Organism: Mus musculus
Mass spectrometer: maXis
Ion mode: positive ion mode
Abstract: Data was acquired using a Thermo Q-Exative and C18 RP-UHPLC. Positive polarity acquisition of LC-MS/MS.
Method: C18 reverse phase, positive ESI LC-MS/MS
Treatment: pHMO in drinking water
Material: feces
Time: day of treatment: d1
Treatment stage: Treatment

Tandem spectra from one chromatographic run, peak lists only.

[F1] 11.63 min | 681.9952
>25%:
681.9985
5-25%:
89.0647, 146.1017, 236.1256, 343.2593, 350.2315, 352.2359, 381.2598, 582.7024, 671.4832

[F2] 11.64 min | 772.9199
>25%:
725.5359, 725.8746, 726.2123
5-25%:
233.1868, 366.2515, 424.2958, 438.3171, 496.3608, 569.4109, 726.5404

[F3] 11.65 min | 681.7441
>25%:
681.7424
5-25%:
343.2366, 343.7278, 495.3544, 511.3795, 511.8562, 541.3726, 569.1089, 666.2386, 678.5001

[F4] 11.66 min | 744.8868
>25%:
725.8741, 726.2018, 741.2037, 744.8875
5-25%:
157.1116, 158.9767, 331.2274, 467.8401, 721.9335, 725.5431

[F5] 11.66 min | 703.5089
>25%:
108.0939, 456.1253, 538.3997, 585.4104, 670.9863, 703.5078
5-25%:
151.1007, 226.9715, 463.2946, 510.3192

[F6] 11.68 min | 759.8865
>25%:
759.8881
<5%:
186.1372, 460.3291, 460.8220, 518.3717, 547.3811, 576.9138, 603.4323, 605.9226, 706.8442

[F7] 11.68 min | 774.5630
>25%:
774.5640
5-25%:
115.0827, 547.3920, 725.5270, 725.8644, 726.1962, 726.5244, 740.0150
<5%:
679.4792, 726.8597

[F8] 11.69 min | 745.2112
>25%:
745.2107
5-25%:
447.3098, 725.5277, 725.8593
<5%:
409.2858, 438.3165, 692.9963, 703.5184, 726.1911, 737.5283

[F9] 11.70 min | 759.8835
>25%:
759.8821
<5%:
186.1321, 342.2389, 438.3174, 518.8513, 525.8677, 563.4028, 679.4805, 740.7623, 740.8428

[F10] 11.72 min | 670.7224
>25%:
670.7261
5-25%:
150.0999, 301.2609, 388.7585, 475.3266, 561.7141, 575.4207, 656.4609, 667.4328, 668.4313

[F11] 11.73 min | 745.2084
>25%:
745.2066
5-25%:
467.3293
<5%:
380.2552, 409.2765, 438.2993, 447.3098, 496.3496, 496.8466, 612.4415, 679.4790

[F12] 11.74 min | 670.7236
>25%:
670.7245
5-25%:
89.0610, 163.0045, 333.0111, 467.3301, 489.2233, 519.3494, 620.9448, 667.4379, 668.4390
